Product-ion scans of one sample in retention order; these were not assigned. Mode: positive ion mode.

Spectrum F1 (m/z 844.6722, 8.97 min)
{"mz": [116.969, 184.073, 195.035, 632.629, 650.631, 784.617, 786.594, 786.620, 827.711, 844.675],
 "height": [7, 9, 80, 6, 2, 2, 7, 2, 2, 100]}

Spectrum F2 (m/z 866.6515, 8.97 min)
{"mz": [184.075, 217.019, 656.659, 670.497, 672.623, 771.299, 781.554, 806.431, 807.583, 808.589],
 "height": [2, 6, 4, 3, 100, 2, 3, 3, 2, 2]}

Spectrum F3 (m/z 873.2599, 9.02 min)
{"mz": [59.065, 184.076, 195.035, 664.629, 686.652, 873.261],
 "height": [9, 4, 6, 5, 3, 100]}

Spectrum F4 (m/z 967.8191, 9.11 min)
{"mz": [184.074, 195.037, 685.468, 685.556, 773.618, 907.561, 907.617, 964.616, 964.709, 967.814],
 "height": [20, 1, 1, 6, 2, 3, 2, 1, 1, 100]}

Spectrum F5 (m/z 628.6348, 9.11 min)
{"mz": [264.269, 264.298, 411.365, 628.633],
 "height": [100, 3, 12, 66]}

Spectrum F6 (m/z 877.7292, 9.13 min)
{"mz": [184.071, 184.083, 549.365, 575.499, 577.513, 683.661, 817.530, 842.727, 859.710, 877.722],
 "height": [2, 2, 2, 3, 3, 1, 2, 2, 6, 100]}

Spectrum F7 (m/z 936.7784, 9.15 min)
{"mz": [575.502, 591.493, 599.498, 615.490, 625.518, 637.473, 663.503, 901.730, 919.703, 919.741],
 "height": [100, 42, 14, 8, 9, 10, 14, 96, 9, 11]}

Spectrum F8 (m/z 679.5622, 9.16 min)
{"mz": [59.062, 369.343, 413.267, 660.668, 661.669, 679.566],
 "height": [1, 1, 11, 1, 13, 100]}

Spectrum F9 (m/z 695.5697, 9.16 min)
{"mz": [147.118, 175.149, 243.206, 309.239, 327.255, 355.338, 369.352, 579.544, 580.538, 635.332],
 "height": [4, 2, 2, 6, 6, 3, 29, 7, 100, 2]}

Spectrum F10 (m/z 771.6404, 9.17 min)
{"mz": [59.065, 59.077, 184.072, 664.369, 664.397, 686.641, 711.565, 730.429, 754.523, 771.638],
 "height": [4, 3, 9, 4, 6, 4, 14, 10, 8, 100]}

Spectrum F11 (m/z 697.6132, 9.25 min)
{"mz": [162.143, 293.215, 311.222, 312.223, 320.223, 369.353, 370.357, 582.543, 680.555, 688.570],
 "height": [5, 10, 6, 6, 8, 83, 100, 8, 7, 19]}

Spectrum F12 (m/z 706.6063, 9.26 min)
{"mz": [135.116, 161.129, 184.075, 259.241, 303.229, 367.335, 369.353, 629.533, 671.580, 706.607],
 "height": [5, 9, 11, 9, 6, 22, 100, 18, 32, 27]}

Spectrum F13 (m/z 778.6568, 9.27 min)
{"mz": [221.047, 237.044, 461.288, 473.330, 491.337, 725.605, 743.619, 761.620, 761.648, 778.653],
 "height": [18, 5, 8, 31, 5, 10, 100, 6, 8, 82]}

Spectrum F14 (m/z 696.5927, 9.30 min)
{"mz": [161.133, 254.253, 293.208, 311.221, 369.353, 397.373, 579.551, 580.530, 581.539, 696.586],
 "height": [8, 9, 10, 21, 97, 15, 12, 6, 100, 96]}

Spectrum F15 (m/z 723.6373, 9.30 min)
{"mz": [59.066, 495.262, 663.452, 663.489, 723.636],
 "height": [12, 2, 8, 4, 100]}

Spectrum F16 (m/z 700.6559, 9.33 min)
{"mz": [401.343, 580.530, 580.569, 602.511, 700.653],
 "height": [1, 6, 1, 10, 100]}

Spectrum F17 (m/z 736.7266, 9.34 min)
{"mz": [179.001, 431.285, 437.355, 463.375, 521.448, 549.490, 577.516, 701.569, 719.579, 736.717],
 "height": [33, 36, 29, 52, 27, 46, 100, 51, 29, 45]}

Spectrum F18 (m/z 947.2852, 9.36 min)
{"mz": [59.066, 943.728, 947.291],
 "height": [7, 39, 100]}

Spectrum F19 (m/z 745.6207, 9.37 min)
{"mz": [59.062, 59.071, 59.077, 166.980, 184.064, 184.081, 475.319, 685.550, 743.260, 745.613],
 "height": [1, 2, 1, 2, 4, 3, 6, 8, 2, 100]}

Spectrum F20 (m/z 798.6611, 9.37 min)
{"mz": [161.134, 184.073, 501.390, 525.391, 525.424, 527.406, 575.502, 713.594, 780.547, 798.657],
 "height": [4, 9, 13, 10, 2, 6, 55, 5, 10, 100]}

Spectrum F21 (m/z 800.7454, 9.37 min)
{"mz": [184.073, 264.268, 502.498, 503.401, 522.527, 545.457, 599.502, 782.561, 782.737, 800.745],
 "height": [13, 17, 13, 8, 10, 11, 20, 11, 100, 72]}

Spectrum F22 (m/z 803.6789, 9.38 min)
{"mz": [184.073, 221.049, 473.321, 597.477, 620.498, 743.458, 743.619, 785.599, 785.656, 803.680],
 "height": [12, 11, 11, 12, 8, 9, 64, 18, 40, 100]}

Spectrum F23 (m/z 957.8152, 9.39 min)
{"mz": [59.066, 598.485, 763.607, 897.547, 957.817],
 "height": [4, 1, 1, 5, 100]}

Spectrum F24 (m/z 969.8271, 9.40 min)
{"mz": [184.073, 195.035, 713.580, 775.591, 906.756, 909.571, 934.771, 966.719, 966.749, 969.826],
 "height": [18, 2, 3, 1, 1, 1, 2, 1, 1, 100]}

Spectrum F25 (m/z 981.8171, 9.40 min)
{"mz": [59.066, 429.374, 445.370, 477.403, 787.608, 921.530, 923.752, 963.806, 969.732, 981.814],
 "height": [2, 3, 2, 2, 9, 3, 2, 1, 3, 100]}

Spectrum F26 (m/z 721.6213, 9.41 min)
{"mz": [59.064, 451.221, 719.334, 721.621],
 "height": [10, 2, 2, 100]}

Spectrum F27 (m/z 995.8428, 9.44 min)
{"mz": [184.074, 195.037, 713.590, 739.618, 801.628, 919.721, 935.695, 992.618, 992.704, 995.848],
 "height": [17, 5, 1, 1, 2, 1, 1, 1, 1, 100]}

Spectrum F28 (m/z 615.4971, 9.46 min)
{"mz": [277.220, 295.224, 296.041, 421.321, 564.347, 615.499],
 "height": [7, 7, 7, 2, 5, 100]}

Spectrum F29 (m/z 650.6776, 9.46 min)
{"mz": [268.301, 282.312, 296.332, 296.340, 300.330, 314.340, 368.390, 382.405, 632.660, 650.678],
 "height": [6, 12, 5, 5, 2, 4, 2, 6, 29, 100]}

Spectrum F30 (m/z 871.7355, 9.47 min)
{"mz": [195.034, 277.215, 560.473, 565.487, 575.507, 577.517, 589.481, 615.498, 812.541, 871.731],
 "height": [6, 7, 2, 2, 2, 17, 19, 34, 2, 100]}

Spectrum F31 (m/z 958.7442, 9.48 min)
{"mz": [339.295, 599.516, 613.483, 623.505, 647.502, 649.515, 821.475, 891.580, 941.723, 958.744],
 "height": [2, 2, 7, 9, 13, 23, 2, 2, 10, 100]}

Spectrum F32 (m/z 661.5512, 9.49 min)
{"mz": [293.208, 661.549],
 "height": [11, 100]}

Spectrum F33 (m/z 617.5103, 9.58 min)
{"mz": [195.034, 279.228, 297.052, 423.170, 423.192, 566.338, 617.509],
 "height": [2, 1, 4, 7, 2, 4, 100]}

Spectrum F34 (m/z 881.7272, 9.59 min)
{"mz": [493.422, 519.444, 573.487, 577.509, 601.522, 687.560, 689.439, 791.582, 796.649, 881.727],
 "height": [13, 8, 9, 4, 4, 23, 4, 3, 14, 100]}

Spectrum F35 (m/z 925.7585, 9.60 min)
{"mz": [599.500, 601.519, 738.560, 769.599, 780.630, 781.632, 825.613, 879.700, 879.728, 925.768],
 "height": [14, 24, 5, 9, 7, 4, 13, 4, 9, 100]}

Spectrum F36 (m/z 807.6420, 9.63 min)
{"mz": [184.074, 185.081, 624.515, 696.325, 748.483, 748.539, 805.069, 807.640],
 "height": [43, 4, 3, 4, 5, 2, 2, 100]}

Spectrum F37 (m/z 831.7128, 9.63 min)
{"mz": [59.064, 184.072, 527.401, 549.408, 578.517, 625.516, 648.526, 724.366, 772.500, 831.708],
 "height": [6, 3, 5, 5, 5, 3, 3, 4, 6, 100]}

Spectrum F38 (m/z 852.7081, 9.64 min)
{"mz": [184.071, 507.443, 579.520, 597.494, 601.509, 623.504, 794.561, 834.774, 835.676, 852.703],
 "height": [8, 5, 4, 6, 7, 5, 3, 5, 8, 100]}

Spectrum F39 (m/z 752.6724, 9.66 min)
{"mz": [453.392, 479.406, 481.424, 493.417, 493.432, 495.434, 521.456, 537.485, 577.524, 752.672],
 "height": [24, 33, 7, 12, 9, 8, 6, 11, 11, 100]}

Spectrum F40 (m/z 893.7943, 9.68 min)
{"mz": [261.221, 337.275, 595.471, 596.472, 597.486, 598.490, 599.504, 600.505, 858.703, 876.712],
 "height": [7, 7, 29, 64, 56, 100, 21, 36, 8, 74]}

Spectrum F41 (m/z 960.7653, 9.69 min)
{"mz": [339.290, 601.521, 615.497, 623.497, 649.517, 921.678, 925.712, 925.791, 943.734, 960.762],
 "height": [3, 7, 8, 2, 43, 3, 3, 4, 11, 100]}

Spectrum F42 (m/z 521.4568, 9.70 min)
{"mz": [69.077, 195.034, 265.268, 312.003, 521.453],
 "height": [3, 16, 8, 2, 100]}

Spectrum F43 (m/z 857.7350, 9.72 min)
{"mz": [59.063, 195.036, 543.440, 545.456, 547.467, 571.466, 597.482, 599.493, 762.502, 857.728],
 "height": [7, 7, 4, 22, 20, 15, 15, 8, 5, 100]}

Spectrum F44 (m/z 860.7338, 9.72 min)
{"mz": [313.272, 549.486, 551.501, 573.484, 575.503, 577.519, 587.465, 589.491, 843.702, 860.727],
 "height": [4, 100, 68, 3, 4, 21, 10, 4, 24, 98]}

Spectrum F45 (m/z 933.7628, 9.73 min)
{"mz": [59.066, 359.148, 599.521, 847.667, 848.678, 848.752, 916.713, 930.810, 933.759],
 "height": [5, 2, 1, 2, 27, 1, 3, 2, 100]}

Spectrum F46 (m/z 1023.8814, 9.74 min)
{"mz": [184.074, 195.034, 695.483, 741.624, 767.652, 829.764, 963.660, 971.714, 1022.331, 1023.876],
 "height": [11, 1, 1, 2, 2, 1, 1, 2, 1, 100]}

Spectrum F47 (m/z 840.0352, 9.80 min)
{"mz": [551.498, 578.511, 579.524, 626.995, 627.997, 774.555, 809.660, 822.064, 822.727, 837.002],
 "height": [72, 48, 59, 46, 100, 51, 94, 44, 44, 36]}

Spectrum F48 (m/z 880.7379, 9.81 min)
{"mz": [547.473, 559.469, 561.488, 583.470, 585.487, 609.491, 621.483, 863.710, 873.690, 880.733],
 "height": [2, 2, 10, 4, 3, 2, 2, 7, 14, 100]}

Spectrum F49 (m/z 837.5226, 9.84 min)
{"mz": [463.491, 495.437, 523.466, 549.489, 551.513, 552.488, 837.525],
 "height": [3, 4, 5, 3, 29, 5, 100]}

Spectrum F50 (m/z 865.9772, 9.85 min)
{"mz": [551.490, 552.502, 565.483, 576.516, 577.507, 578.514, 579.525, 580.529, 848.726, 851.758],
 "height": [25, 35, 29, 20, 100, 76, 24, 30, 18, 21]}

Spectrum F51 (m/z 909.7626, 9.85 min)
{"mz": [59.063, 337.276, 597.487, 599.502, 625.516, 636.471, 824.678, 877.712, 906.873, 909.760],
 "height": [9, 1, 16, 14, 1, 1, 7, 3, 1, 100]}

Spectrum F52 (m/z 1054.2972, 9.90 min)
{"mz": [184.072, 221.086, 281.050, 295.099, 341.018, 355.071, 415.039, 429.090, 503.106, 1054.300],
 "height": [7, 2, 6, 2, 2, 14, 4, 11, 7, 100]}

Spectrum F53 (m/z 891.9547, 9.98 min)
{"mz": [571.469, 573.484, 575.501, 577.513, 578.520, 579.525, 580.527, 599.499, 853.729, 874.745],
 "height": [14, 50, 20, 15, 65, 100, 75, 40, 9, 39]}

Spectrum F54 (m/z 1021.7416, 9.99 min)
{"mz": [116.968, 195.036, 676.540, 849.693, 875.719, 876.714, 1004.767, 1018.489, 1018.609, 1021.735],
 "height": [8, 100, 3, 3, 7, 3, 3, 4, 3, 94]}

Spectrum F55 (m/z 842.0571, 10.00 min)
{"mz": [264.275, 543.877, 552.502, 554.520, 599.498, 599.540, 629.995, 630.023, 823.731, 824.014],
 "height": [91, 72, 80, 44, 90, 61, 100, 47, 36, 36]}

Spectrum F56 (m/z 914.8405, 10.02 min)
{"mz": [339.287, 577.518, 599.501, 601.519, 603.532, 605.547, 613.480, 615.496, 879.743, 897.751],
 "height": [2, 4, 1, 4, 100, 4, 1, 5, 1, 18]}

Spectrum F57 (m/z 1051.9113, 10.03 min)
{"mz": [184.074, 597.480, 645.483, 647.495, 671.504, 769.654, 795.690, 925.723, 1033.926, 1051.909],
 "height": [19, 2, 2, 2, 2, 3, 3, 30, 2, 100]}

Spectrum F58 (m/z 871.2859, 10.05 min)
{"mz": [261.222, 571.471, 573.486, 575.502, 577.520, 597.487, 599.501, 601.517, 835.712, 853.726],
 "height": [7, 16, 67, 100, 6, 65, 23, 7, 7, 45]}

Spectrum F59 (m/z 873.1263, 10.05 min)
{"mz": [573.482, 574.490, 575.496, 576.506, 577.509, 598.488, 599.494, 600.504, 601.508, 855.734],
 "height": [32, 57, 100, 92, 98, 54, 82, 20, 27, 94]}

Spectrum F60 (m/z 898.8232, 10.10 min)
{"mz": [576.505, 577.510, 598.489, 599.495, 600.505, 601.511, 602.521, 603.524, 625.511, 881.748],
 "height": [22, 17, 51, 74, 59, 85, 64, 77, 17, 100]}

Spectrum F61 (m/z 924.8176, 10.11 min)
{"mz": [576.503, 577.506, 578.509, 600.506, 601.505, 624.504, 625.513, 626.517, 627.523, 907.759],
 "height": [19, 25, 19, 32, 38, 25, 45, 65, 72, 100]}

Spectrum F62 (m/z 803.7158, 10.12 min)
{"mz": [184.071, 521.456, 523.469, 547.475, 549.484, 575.499, 577.509, 743.620, 785.703, 803.710],
 "height": [3, 5, 20, 13, 6, 14, 6, 4, 19, 100]}

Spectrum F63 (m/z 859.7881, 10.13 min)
{"mz": [560.476, 562.488, 563.498, 564.504, 600.504, 601.518, 602.520, 603.530, 604.536, 842.728],
 "height": [49, 54, 44, 76, 49, 36, 81, 38, 100, 48]}

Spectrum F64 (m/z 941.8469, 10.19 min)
{"mz": [262.253, 263.262, 334.170, 575.499, 599.511, 602.518, 613.615, 923.869, 924.755, 941.840],
 "height": [9, 5, 5, 17, 9, 5, 7, 9, 7, 100]}

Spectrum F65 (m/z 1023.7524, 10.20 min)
{"mz": [126.936, 168.983, 195.036, 599.513, 650.521, 675.519, 933.768, 951.730, 1023.743],
 "height": [4, 17, 100, 9, 14, 12, 4, 17, 79]}

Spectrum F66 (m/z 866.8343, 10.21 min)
{"mz": [236.236, 262.253, 264.269, 577.520, 584.572, 584.611, 586.592, 610.587, 864.041, 866.830],
 "height": [1, 5, 14, 2, 4, 1, 15, 2, 1, 100]}

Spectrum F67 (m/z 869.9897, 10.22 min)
{"mz": [259.245, 263.252, 264.267, 265.274, 571.478, 586.588, 587.592, 588.601, 589.591, 604.593],
 "height": [34, 29, 100, 39, 29, 70, 48, 62, 33, 30]}

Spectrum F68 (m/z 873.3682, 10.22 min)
{"mz": [263.237, 313.274, 573.487, 575.502, 576.505, 577.518, 599.503, 601.517, 837.730, 855.741],
 "height": [3, 2, 28, 100, 3, 21, 69, 18, 4, 24]}

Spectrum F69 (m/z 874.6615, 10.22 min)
{"mz": [574.491, 575.499, 576.506, 577.510, 578.521, 579.524, 599.502, 600.506, 601.509, 857.749],
 "height": [32, 61, 98, 100, 24, 22, 23, 70, 81, 59]}

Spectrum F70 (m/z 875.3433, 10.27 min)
{"mz": [574.491, 575.495, 576.506, 577.510, 578.521, 579.525, 600.506, 601.510, 603.523, 857.751],
 "height": [45, 64, 53, 79, 75, 80, 63, 100, 26, 54]}

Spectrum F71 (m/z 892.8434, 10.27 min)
{"mz": [262.253, 264.269, 575.505, 577.518, 605.549, 612.501, 612.605, 619.529, 874.850, 892.844],
 "height": [17, 5, 3, 43, 3, 2, 22, 3, 4, 100]}

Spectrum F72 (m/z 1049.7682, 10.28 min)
{"mz": [195.036, 339.289, 575.502, 577.513, 599.501, 601.514, 603.532, 625.514, 881.758, 1049.768],
 "height": [45, 17, 39, 14, 100, 96, 79, 38, 15, 50]}

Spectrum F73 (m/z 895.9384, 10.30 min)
{"mz": [551.509, 577.517, 578.525, 579.524, 580.542, 599.511, 622.559, 878.720, 882.759, 892.883],
 "height": [13, 40, 100, 40, 25, 22, 16, 30, 16, 15]}

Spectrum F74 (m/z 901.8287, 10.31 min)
{"mz": [578.517, 579.525, 600.503, 601.508, 602.514, 603.527, 604.529, 605.540, 628.530, 884.769],
 "height": [41, 39, 41, 64, 83, 51, 77, 43, 32, 100]}

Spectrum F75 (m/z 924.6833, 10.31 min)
{"mz": [575.502, 577.517, 578.521, 579.522, 601.517, 603.532, 625.517, 627.533, 651.532, 907.771],
 "height": [49, 50, 22, 19, 46, 17, 100, 70, 76, 98]}

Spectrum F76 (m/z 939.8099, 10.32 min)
{"mz": [59.066, 575.498, 577.520, 601.515, 625.517, 627.530, 651.527, 651.560, 854.725, 939.807],
 "height": [6, 11, 11, 9, 18, 12, 12, 9, 31, 100]}

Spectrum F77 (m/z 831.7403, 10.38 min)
{"mz": [184.077, 313.274, 549.492, 551.501, 575.506, 577.508, 577.532, 813.725, 813.759, 831.734],
 "height": [1, 3, 17, 15, 27, 5, 1, 5, 3, 100]}

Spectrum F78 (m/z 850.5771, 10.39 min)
{"mz": [549.488, 550.490, 551.499, 552.506, 553.507, 575.499, 576.504, 577.509, 578.524, 579.525],
 "height": [14, 28, 36, 51, 24, 34, 100, 71, 27, 11]}

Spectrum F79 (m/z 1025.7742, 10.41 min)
{"mz": [168.989, 195.034, 601.523, 879.746, 880.732, 900.784, 1025.783],
 "height": [7, 100, 30, 7, 3, 10, 36]}

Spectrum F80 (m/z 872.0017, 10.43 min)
{"mz": [237.240, 263.254, 264.265, 550.490, 573.496, 574.486, 601.512, 616.629, 868.727, 868.754],
 "height": [35, 62, 55, 43, 65, 54, 100, 22, 27, 40]}

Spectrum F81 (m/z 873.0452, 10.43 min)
{"mz": [268.266, 551.503, 573.485, 575.503, 577.516, 590.589, 599.503, 601.518, 616.596, 855.745],
 "height": [7, 6, 30, 100, 24, 7, 62, 24, 6, 26]}

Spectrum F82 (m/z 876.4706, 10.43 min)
{"mz": [575.500, 576.505, 577.515, 578.520, 579.524, 601.517, 602.521, 603.526, 604.536, 858.763],
 "height": [52, 94, 60, 94, 12, 53, 100, 21, 15, 15]}

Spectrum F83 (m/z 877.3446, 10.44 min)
{"mz": [575.502, 576.505, 577.510, 578.522, 579.525, 601.515, 602.520, 603.522, 605.539, 859.766],
 "height": [19, 79, 100, 61, 66, 17, 72, 100, 10, 16]}

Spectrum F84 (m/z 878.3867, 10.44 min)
{"mz": [576.505, 577.513, 578.512, 579.526, 580.532, 602.516, 603.527, 604.527, 605.548, 860.773],
 "height": [29, 67, 100, 75, 32, 32, 79, 56, 15, 20]}

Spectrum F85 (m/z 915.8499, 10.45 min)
{"mz": [263.236, 265.252, 339.289, 575.499, 577.516, 599.498, 601.515, 603.530, 627.530, 883.764],
 "height": [11, 15, 13, 13, 30, 56, 100, 94, 34, 25]}

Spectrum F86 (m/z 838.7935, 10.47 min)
{"mz": [537.487, 538.488, 539.491, 552.504, 563.501, 564.506, 565.509, 577.516, 578.516, 579.524],
 "height": [35, 90, 66, 21, 37, 86, 100, 27, 49, 74]}

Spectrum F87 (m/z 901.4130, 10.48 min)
{"mz": [577.516, 599.502, 601.517, 602.519, 603.532, 604.537, 605.548, 627.532, 883.772, 884.773],
 "height": [31, 30, 100, 16, 79, 13, 14, 31, 31, 11]}

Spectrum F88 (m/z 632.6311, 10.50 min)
{"mz": [252.269, 262.258, 264.268, 281.280, 282.281, 283.281, 602.629, 614.611, 614.651, 632.627],
 "height": [6, 3, 42, 1, 8, 1, 2, 6, 3, 100]}

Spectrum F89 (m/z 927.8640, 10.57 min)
{"mz": [203.179, 287.236, 604.534, 605.549, 606.552, 625.515, 626.520, 627.533, 628.537, 910.790],
 "height": [8, 13, 13, 55, 100, 18, 34, 19, 41, 30]}

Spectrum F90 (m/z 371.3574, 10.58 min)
{"mz": [116.969, 195.036, 252.949, 266.996, 268.947, 311.002, 329.007, 353.047, 355.068, 371.359],
 "height": [50, 100, 6, 9, 7, 13, 23, 12, 10, 93]}

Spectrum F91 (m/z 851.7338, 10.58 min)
{"mz": [239.236, 549.484, 550.489, 551.502, 552.505, 576.695, 577.518, 578.521, 580.536, 834.761],
 "height": [2, 1, 2, 32, 58, 1, 49, 100, 2, 2]}

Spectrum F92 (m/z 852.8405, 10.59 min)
{"mz": [239.236, 550.490, 551.500, 552.504, 553.507, 577.516, 578.521, 579.525, 607.565, 835.772],
 "height": [2, 3, 20, 63, 58, 26, 96, 100, 2, 3]}

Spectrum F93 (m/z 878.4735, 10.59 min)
{"mz": [265.253, 576.506, 577.517, 578.521, 579.525, 603.533, 604.537, 605.539, 860.775, 876.796],
 "height": [4, 4, 54, 100, 13, 31, 62, 8, 3, 3]}

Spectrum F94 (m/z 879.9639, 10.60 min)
{"mz": [577.516, 578.520, 579.524, 580.527, 581.540, 603.532, 604.536, 605.539, 606.543, 862.781],
 "height": [16, 58, 100, 75, 3, 6, 31, 61, 52, 6]}

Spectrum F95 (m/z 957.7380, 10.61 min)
{"mz": [265.251, 339.288, 577.512, 601.513, 603.530, 604.575, 605.544, 629.546, 885.784, 902.814],
 "height": [14, 9, 20, 49, 100, 14, 54, 21, 8, 8]}

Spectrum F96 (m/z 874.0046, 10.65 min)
{"mz": [574.490, 575.498, 576.507, 591.529, 599.503, 600.502, 601.507, 602.523, 603.530, 856.745],
 "height": [23, 42, 100, 96, 23, 38, 13, 24, 49, 21]}

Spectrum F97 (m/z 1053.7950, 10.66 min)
{"mz": [116.969, 184.074, 195.036, 629.551, 895.761, 924.732, 1018.831, 1053.785],
 "height": [1, 6, 47, 6, 7, 6, 3, 100]}

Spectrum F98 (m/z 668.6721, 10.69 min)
{"mz": [135.117, 147.117, 148.121, 161.132, 162.136, 175.147, 244.214, 369.351, 370.355, 371.358],
 "height": [2, 3, 3, 4, 3, 2, 3, 42, 100, 72]}

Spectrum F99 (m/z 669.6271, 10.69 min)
{"mz": [136.123, 148.118, 162.136, 189.164, 248.255, 369.355, 370.354, 371.358, 372.361, 669.618],
 "height": [4, 3, 5, 5, 4, 26, 99, 100, 53, 47]}

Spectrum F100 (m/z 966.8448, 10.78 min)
{"mz": [599.500, 619.569, 645.576, 667.565, 669.577, 884.777, 949.824, 959.803, 963.784, 966.841],
 "height": [6, 5, 5, 4, 5, 51, 8, 10, 4, 100]}

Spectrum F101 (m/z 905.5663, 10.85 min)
{"mz": [577.518, 603.532, 604.532, 605.549, 606.550, 607.562, 608.563, 631.561, 632.567, 888.801],
 "height": [7, 72, 56, 100, 63, 12, 5, 13, 6, 4]}

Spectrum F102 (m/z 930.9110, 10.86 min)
{"mz": [575.501, 577.518, 601.518, 603.533, 605.548, 629.548, 631.564, 633.580, 657.579, 913.818],
 "height": [6, 4, 25, 51, 20, 41, 100, 39, 11, 12]}

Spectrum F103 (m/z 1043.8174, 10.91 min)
{"mz": [116.969, 195.036, 675.599, 935.790, 935.811, 935.843, 962.650, 983.732, 1040.666],
 "height": [8, 100, 2, 7, 18, 3, 2, 5, 4]}

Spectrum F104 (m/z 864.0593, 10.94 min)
{"mz": [563.539, 564.542, 566.550, 577.515, 578.521, 589.554, 590.556, 603.530, 604.541, 846.797],
 "height": [49, 100, 16, 8, 15, 37, 75, 7, 12, 27]}

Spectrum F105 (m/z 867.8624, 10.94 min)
{"mz": [579.535, 580.537, 865.057],
 "height": [53, 100, 1]}

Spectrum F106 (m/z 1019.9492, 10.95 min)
{"mz": [161.132, 233.225, 243.210, 369.352, 651.614, 663.590, 674.618, 731.671, 737.693, 1019.946],
 "height": [1, 1, 1, 41, 2, 1, 1, 2, 4, 100]}

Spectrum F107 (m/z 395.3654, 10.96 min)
{"mz": [135.118, 140.989, 147.120, 161.139, 175.147, 201.045, 219.052, 297.262, 311.275, 395.370],
 "height": [11, 6, 11, 9, 5, 68, 6, 5, 7, 100]}

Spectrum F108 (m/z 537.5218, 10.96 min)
{"mz": [85.105, 281.054, 327.960, 520.135, 537.521],
 "height": [6, 23, 5, 14, 100]}

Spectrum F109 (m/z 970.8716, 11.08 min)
{"mz": [575.503, 601.520, 603.531, 670.582, 671.597, 673.612, 935.840, 937.819, 953.853, 970.874],
 "height": [2, 13, 5, 2, 19, 11, 2, 5, 3, 100]}

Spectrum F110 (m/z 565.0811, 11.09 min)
{"mz": [116.970, 161.031, 195.036, 252.958, 268.949, 310.997, 329.008, 353.039, 371.053, 565.087],
 "height": [5, 2, 33, 1, 5, 8, 17, 3, 100, 8]}

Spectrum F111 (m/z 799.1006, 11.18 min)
{"mz": [217.018, 393.032, 411.046, 587.047, 604.034, 605.073, 781.092, 799.101],
 "height": [52, 3, 100, 9, 2, 28, 3, 11]}

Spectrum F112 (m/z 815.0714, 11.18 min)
{"mz": [184.073, 324.902, 340.902, 427.010, 445.018, 445.043, 603.026, 621.036, 797.053, 815.068],
 "height": [2, 5, 2, 50, 2, 2, 94, 100, 56, 36]}

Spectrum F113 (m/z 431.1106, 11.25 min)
{"mz": [116.969, 134.979, 152.990, 195.036, 237.083, 431.111],
 "height": [17, 3, 1, 65, 100, 5]}

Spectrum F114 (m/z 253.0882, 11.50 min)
{"mz": [59.064, 88.939, 114.953, 116.969, 134.979, 152.990, 193.004, 195.036, 253.088],
 "height": [40, 3, 3, 80, 7, 3, 1, 100, 10]}

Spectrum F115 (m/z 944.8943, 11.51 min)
{"mz": [369.350, 575.507, 601.522, 603.524, 645.616, 647.631, 671.633, 673.650, 927.861, 944.893],
 "height": [2, 2, 12, 1, 43, 45, 14, 9, 11, 100]}

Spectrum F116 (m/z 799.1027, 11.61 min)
{"mz": [217.018, 393.034, 411.046, 587.057, 605.031, 605.074, 781.079, 799.103],
 "height": [55, 3, 100, 9, 1, 32, 2, 14]}

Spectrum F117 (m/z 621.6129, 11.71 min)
{"mz": [85.102, 116.970, 195.034, 223.057, 281.012, 509.187, 526.217, 561.208, 565.248, 621.617],
 "height": [3, 4, 11, 2, 2, 4, 2, 2, 4, 100]}

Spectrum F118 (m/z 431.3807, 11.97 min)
{"mz": [116.969, 134.979, 152.989, 195.036, 237.083, 431.378],
 "height": [29, 4, 2, 78, 100, 3]}

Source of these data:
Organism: Homo sapiens
Study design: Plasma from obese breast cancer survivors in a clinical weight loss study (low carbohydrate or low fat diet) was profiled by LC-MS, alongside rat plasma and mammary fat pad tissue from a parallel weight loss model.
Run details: material: plasma; method: QTOF positive mode
Data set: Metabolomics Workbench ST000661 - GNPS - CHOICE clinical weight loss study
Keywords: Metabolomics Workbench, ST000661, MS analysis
